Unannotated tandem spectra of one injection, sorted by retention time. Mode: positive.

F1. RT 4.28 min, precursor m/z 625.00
peaks <- data.frame(mz = c(91.0544, 105.0701, 109.0662, 112.1122, 115.0550, 120.0806, 121.1001, 122.0965, 123.0812, 128.0633, 134.0966, 135.0815, 149.0239, 175.1124, 177.0948, 212.1361, 291.1216, 320.2222, 365.1214, 377.2162, 609.3080, 620.3989),
  intensity = c(226, 174, 213, 1000, 227, 220, 163, 181, 456, 183, 210, 248, 172, 164, 267, 291, 174, 284, 432, 194, 234, 274))

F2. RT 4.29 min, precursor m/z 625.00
peaks <- data.frame(mz = c(91.0548, 105.0705, 109.0677, 112.1124, 115.0546, 120.0804, 123.0819, 128.0641, 130.0531, 134.0970, 135.0817, 137.0967, 149.0242, 175.1136, 177.0958, 230.1904, 291.1208, 320.2214, 365.1212, 377.2146, 609.3099, 620.3989),
  intensity = c(232, 186, 259, 1000, 242, 240, 489, 214, 195, 226, 250, 193, 188, 191, 274, 199, 219, 319, 582, 222, 323, 341))

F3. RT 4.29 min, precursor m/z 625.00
peaks <- data.frame(mz = c(91.0543, 109.0670, 112.1123, 115.0553, 120.0811, 123.0815, 124.0770, 128.0644, 134.0967, 148.1127, 149.0238, 175.1144, 177.0951, 212.1304, 230.1903, 291.1212, 320.2212, 358.2583, 365.1213, 377.2137, 609.3091, 620.3983),
  intensity = c(226, 233, 1000, 227, 226, 501, 189, 223, 215, 191, 224, 198, 290, 213, 211, 270, 364, 249, 674, 252, 409, 352))

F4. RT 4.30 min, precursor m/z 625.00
peaks <- data.frame(mz = c(91.0543, 112.1123, 115.0551, 120.0811, 121.0952, 123.0812, 124.0775, 128.0643, 134.0967, 135.0817, 148.1123, 149.0234, 177.0949, 184.1327, 230.1913, 291.1215, 320.2217, 358.2576, 365.1216, 377.2140, 609.3089, 620.3989),
  intensity = c(233, 1000, 216, 211, 234, 439, 206, 203, 225, 200, 197, 254, 246, 292, 305, 246, 432, 349, 704, 232, 396, 289))

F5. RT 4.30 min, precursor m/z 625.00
peaks <- data.frame(mz = c(91.0544, 112.1124, 115.0542, 120.0815, 123.0813, 124.0779, 134.0971, 135.0820, 148.1125, 149.0236, 177.0945, 184.1329, 212.1305, 216.1746, 230.1903, 231.1971, 291.1215, 320.2222, 358.2591, 365.1217, 609.3092, 620.3989),
  intensity = c(220, 1000, 223, 213, 447, 224, 218, 216, 251, 258, 243, 319, 199, 268, 372, 228, 245, 584, 414, 700, 317, 329))

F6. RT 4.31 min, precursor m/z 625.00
peaks <- data.frame(mz = c(91.0543, 109.0673, 112.1124, 115.0544, 121.0947, 123.0813, 124.0772, 128.0643, 134.0963, 135.0825, 148.1123, 149.0238, 177.0950, 184.1326, 216.1745, 230.1904, 231.1969, 291.1213, 320.2220, 358.2582, 365.1209, 620.3998),
  intensity = c(230, 224, 1000, 218, 230, 461, 265, 200, 206, 210, 230, 222, 279, 271, 290, 428, 251, 206, 610, 333, 608, 365))

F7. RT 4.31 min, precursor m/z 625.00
peaks <- data.frame(mz = c(91.0547, 112.1122, 115.0550, 119.0858, 120.0811, 121.0944, 123.0815, 124.0772, 134.0967, 135.0809, 148.1120, 177.0948, 212.1301, 216.1746, 230.1902, 231.1969, 279.1205, 291.1211, 320.2219, 358.2565, 365.1214, 620.3982),
  intensity = c(239, 1000, 241, 187, 206, 259, 479, 275, 228, 198, 219, 258, 192, 281, 388, 216, 205, 186, 557, 208, 563, 433))

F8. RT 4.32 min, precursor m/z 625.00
peaks <- data.frame(mz = c(91.0548, 105.0702, 109.0666, 112.1124, 115.0541, 120.0808, 122.0967, 123.0814, 124.0776, 128.0639, 134.0968, 135.0821, 148.1122, 175.1142, 177.0958, 216.1749, 230.1902, 279.1201, 291.1217, 320.2221, 365.1214, 620.3989),
  intensity = c(241, 176, 261, 1000, 208, 194, 180, 482, 264, 209, 212, 231, 174, 186, 256, 242, 273, 263, 206, 447, 571, 375))

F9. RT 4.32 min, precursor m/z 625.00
peaks <- data.frame(mz = c(91.0545, 109.0669, 112.1123, 115.0543, 119.0851, 120.0811, 121.0951, 123.0815, 124.0773, 128.0638, 134.0967, 135.0817, 177.0953, 216.1750, 230.1897, 279.1208, 291.1223, 320.2215, 365.1210, 569.3129, 583.2935, 620.3989),
  intensity = c(259, 273, 1000, 257, 190, 225, 250, 490, 199, 221, 225, 219, 272, 264, 206, 375, 190, 351, 761, 267, 205, 394))

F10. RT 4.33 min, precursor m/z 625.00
peaks <- data.frame(mz = c(91.0544, 105.0705, 109.0668, 112.1124, 115.0551, 120.0811, 123.0816, 128.0631, 134.0968, 135.0817, 175.1149, 177.0952, 216.1751, 279.1209, 301.0752, 304.1913, 320.2218, 365.1216, 366.1257, 569.3140, 583.2940, 620.3995),
  intensity = c(228, 169, 234, 869, 208, 178, 409, 170, 174, 192, 175, 233, 286, 390, 186, 185, 238, 1000, 165, 604, 237, 330))

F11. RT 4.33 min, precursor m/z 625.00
peaks <- data.frame(mz = c(91.0547, 105.0699, 109.0666, 112.1122, 115.0544, 120.0813, 123.0816, 128.0632, 135.0806, 177.0968, 216.1749, 279.1205, 301.0727, 304.1920, 320.2224, 365.1212, 366.1247, 569.3141, 570.3177, 583.2938, 585.2895, 620.3983),
  intensity = c(176, 135, 188, 690, 164, 144, 324, 158, 140, 177, 251, 342, 153, 171, 171, 916, 143, 1000, 269, 255, 210, 250))

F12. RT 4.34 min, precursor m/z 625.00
peaks <- data.frame(mz = c(91.0544, 109.0665, 112.1123, 115.0551, 120.0804, 123.0813, 128.0635, 134.0968, 135.0821, 175.1132, 177.0969, 216.1747, 279.1211, 301.0723, 304.1921, 320.2216, 365.1211, 569.3144, 570.3172, 583.2942, 585.2889, 620.3983),
  intensity = c(103, 89, 394, 104, 77, 201, 84, 81, 85, 77, 89, 152, 227, 116, 118, 84, 468, 1000, 259, 179, 191, 163))

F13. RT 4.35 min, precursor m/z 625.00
peaks <- data.frame(mz = c(91.0548, 109.0667, 112.1125, 115.0550, 123.0817, 128.0640, 134.0965, 135.0822, 175.1132, 177.0964, 216.1749, 279.1202, 301.0717, 304.1909, 320.2217, 365.1215, 569.3146, 570.3175, 571.3207, 583.2943, 585.2892, 620.3992),
  intensity = c(67, 67, 274, 69, 133, 57, 54, 57, 55, 74, 124, 146, 92, 90, 60, 214, 1000, 253, 59, 125, 186, 115))

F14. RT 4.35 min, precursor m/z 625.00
peaks <- data.frame(mz = c(91.0546, 109.0660, 112.1122, 115.0546, 119.0858, 123.0814, 128.0640, 134.0970, 135.0821, 177.0961, 216.1748, 279.1212, 301.0710, 304.1909, 320.2214, 365.1215, 569.3141, 570.3171, 571.3174, 583.2936, 585.2889, 620.3990),
  intensity = c(56, 46, 219, 57, 47, 111, 48, 46, 48, 58, 136, 123, 80, 99, 47, 84, 1000, 251, 52, 95, 173, 91))

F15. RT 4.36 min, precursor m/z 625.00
peaks <- data.frame(mz = c(91.0545, 109.0669, 112.1124, 115.0543, 121.0959, 123.0815, 128.0638, 134.0968, 177.0973, 216.1749, 279.1212, 301.0713, 304.1915, 320.2223, 569.3145, 570.3176, 571.3193, 583.2944, 585.2887, 586.2939, 620.3994),
  intensity = c(50, 49, 203, 46, 46, 96, 44, 40, 53, 139, 110, 80, 110, 42, 1000, 249, 53, 83, 175, 44, 79))

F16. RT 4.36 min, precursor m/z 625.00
peaks <- data.frame(mz = c(91.0545, 105.0701, 109.0666, 112.1123, 115.0549, 123.0815, 128.0631, 133.0882, 135.0827, 177.0982, 216.1750, 279.1206, 291.1223, 301.0717, 304.1916, 569.3145, 570.3178, 571.3196, 583.2939, 585.2888, 586.2925, 620.3987),
  intensity = c(53, 42, 49, 214, 48, 98, 43, 44, 43, 61, 120, 109, 41, 84, 93, 1000, 249, 58, 82, 181, 46, 76))

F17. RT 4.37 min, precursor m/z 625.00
peaks <- data.frame(mz = c(91.0545, 109.0671, 112.1123, 115.0549, 123.0816, 128.0637, 135.0809, 177.0951, 216.1748, 279.1208, 291.1213, 301.0713, 304.1917, 320.2205, 463.1235, 569.3141, 570.3177, 571.3195, 583.2947, 585.2887, 586.2915, 620.3998),
  intensity = c(50, 56, 219, 50, 101, 46, 40, 46, 82, 126, 45, 96, 73, 42, 42, 1000, 250, 55, 77, 184, 47, 86))

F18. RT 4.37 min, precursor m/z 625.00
peaks <- data.frame(mz = c(109.0672, 112.1125, 115.0547, 123.0809, 177.0966, 184.1330, 279.1206, 301.0715, 463.1240, 569.3146, 570.3177, 571.3204, 583.2938, 585.2888, 586.2916, 620.3997),
  intensity = c(43, 186, 43, 88, 51, 40, 127, 104, 44, 1000, 250, 57, 61, 184, 46, 77))

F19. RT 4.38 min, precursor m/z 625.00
peaks <- data.frame(mz = c(112.1124, 123.0813, 279.1212, 301.0712, 463.1242, 569.3143, 570.3177, 571.3200, 585.2886, 586.2923, 620.3992),
  intensity = c(122, 59, 105, 114, 46, 1000, 248, 60, 179, 47, 45))

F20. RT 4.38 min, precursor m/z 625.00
peaks <- data.frame(mz = c(112.1121, 123.0815, 279.1206, 301.0709, 463.1236, 569.3143, 570.3175, 571.3202, 585.2886, 586.2920),
  intensity = c(90, 43, 85, 128, 55, 1000, 251, 59, 181, 45))

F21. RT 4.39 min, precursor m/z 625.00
peaks <- data.frame(mz = c(112.1125, 123.0817, 133.0885, 279.1213, 301.0713, 463.1244, 569.3151, 570.3179, 571.3202, 583.2941, 585.2892, 586.2919),
  intensity = c(98, 42, 42, 84, 168, 78, 1000, 256, 59, 45, 179, 44))

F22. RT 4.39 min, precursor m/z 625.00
peaks <- data.frame(mz = c(112.1124, 123.0815, 133.0874, 184.1334, 279.1209, 301.0710, 302.0747, 320.2219, 463.1238, 569.3144, 570.3175, 571.3193, 583.2939, 585.2887, 586.2922, 620.3988),
  intensity = c(149, 61, 41, 65, 103, 261, 41, 61, 115, 1000, 249, 59, 73, 179, 45, 60))

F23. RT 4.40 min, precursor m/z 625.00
peaks <- data.frame(mz = c(91.0545, 112.1123, 115.0548, 121.0993, 123.0815, 149.0974, 166.1230, 177.0987, 184.1330, 279.1208, 284.2220, 301.0710, 302.0750, 320.2223, 421.2435, 463.1238, 569.3143, 570.3174, 571.3213, 583.2932, 585.2885, 620.3997),
  intensity = c(56, 273, 60, 49, 116, 70, 76, 61, 151, 145, 55, 481, 78, 130, 59, 217, 1000, 246, 58, 117, 185, 130))

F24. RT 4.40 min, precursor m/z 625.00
peaks <- data.frame(mz = c(91.0543, 112.1123, 115.0549, 120.0810, 121.0949, 123.0815, 135.0826, 149.0977, 166.1228, 184.1332, 279.1208, 284.2223, 301.0710, 302.0747, 320.2222, 421.2426, 463.1234, 569.3142, 570.3169, 583.2936, 585.2886, 620.3987),
  intensity = c(118, 561, 112, 113, 169, 229, 118, 157, 219, 415, 227, 180, 1000, 160, 287, 145, 449, 880, 233, 155, 164, 228))

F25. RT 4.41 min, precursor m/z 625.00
peaks <- data.frame(mz = c(91.0547, 107.0854, 109.0684, 112.1122, 115.0547, 120.0811, 121.0953, 123.0815, 135.0815, 149.0970, 166.1228, 177.0956, 184.1332, 279.1207, 284.2225, 301.0711, 302.0747, 320.2219, 421.2443, 463.1234, 569.3141, 620.3997),
  intensity = c(114, 107, 105, 563, 108, 109, 164, 236, 94, 158, 242, 117, 490, 166, 193, 1000, 146, 302, 153, 450, 300, 138))

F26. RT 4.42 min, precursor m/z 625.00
peaks <- data.frame(mz = c(91.0546, 107.0853, 112.1124, 115.0551, 120.0814, 121.0949, 123.0815, 135.0824, 149.0975, 166.1229, 177.0951, 184.1335, 279.1209, 284.2226, 301.0713, 302.0752, 320.2223, 421.2445, 435.2221, 463.1244, 464.1271, 569.3134),
  intensity = c(105, 99, 523, 104, 102, 139, 228, 114, 184, 207, 92, 394, 138, 155, 1000, 161, 329, 186, 97, 435, 97, 104))

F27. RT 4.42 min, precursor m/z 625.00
peaks <- data.frame(mz = c(91.0544, 107.0852, 109.0681, 112.1124, 115.0548, 123.0814, 135.0815, 149.0973, 166.1229, 177.0955, 184.1333, 279.1207, 284.2225, 286.0482, 301.0710, 302.0748, 320.2225, 321.2254, 421.2445, 435.2224, 463.1238, 464.1272),
  intensity = c(100, 104, 94, 518, 98, 241, 97, 197, 137, 102, 240, 116, 102, 89, 1000, 160, 391, 91, 201, 94, 439, 91))

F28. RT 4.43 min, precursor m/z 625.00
peaks <- data.frame(mz = c(91.0544, 107.0849, 112.1122, 115.0545, 120.0807, 121.0966, 123.0814, 135.0814, 149.0972, 177.0956, 184.1328, 279.1208, 286.0482, 301.0709, 302.0746, 320.2224, 321.2242, 338.2330, 421.2432, 435.2206, 463.1237, 464.1280),
  intensity = c(102, 103, 476, 92, 88, 95, 229, 96, 188, 85, 119, 110, 94, 1000, 158, 405, 92, 91, 230, 105, 436, 98))

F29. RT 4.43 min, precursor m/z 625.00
peaks <- data.frame(mz = c(91.0545, 107.0849, 109.0674, 112.1124, 115.0546, 120.0812, 123.0813, 135.0820, 149.0974, 177.0951, 279.1217, 286.0487, 301.0711, 302.0746, 320.2224, 321.2241, 421.2426, 435.2209, 449.3092, 451.2518, 463.1240, 464.1271),
  intensity = c(91, 88, 77, 464, 95, 96, 214, 84, 146, 83, 97, 92, 1000, 153, 346, 78, 224, 138, 95, 107, 446, 96))

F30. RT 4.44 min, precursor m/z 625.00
peaks <- data.frame(mz = c(91.0545, 112.1124, 115.0546, 120.0810, 121.0949, 123.0816, 128.0636, 135.0817, 149.0968, 184.0744, 263.1259, 279.1211, 286.0481, 301.0710, 302.0750, 320.2224, 421.2422, 435.2211, 449.3084, 451.2514, 463.1236, 464.1269),
  intensity = c(81, 401, 82, 85, 93, 179, 73, 75, 85, 80, 76, 100, 92, 1000, 162, 220, 163, 138, 95, 121, 445, 99))

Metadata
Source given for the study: cover crops
Study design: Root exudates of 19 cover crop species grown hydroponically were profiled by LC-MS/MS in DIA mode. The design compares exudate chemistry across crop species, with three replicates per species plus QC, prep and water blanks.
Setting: hydroponic
Material: root exudate
Method: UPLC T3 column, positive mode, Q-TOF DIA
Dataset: CoverCrop RootExudates LCMS/MS DIA
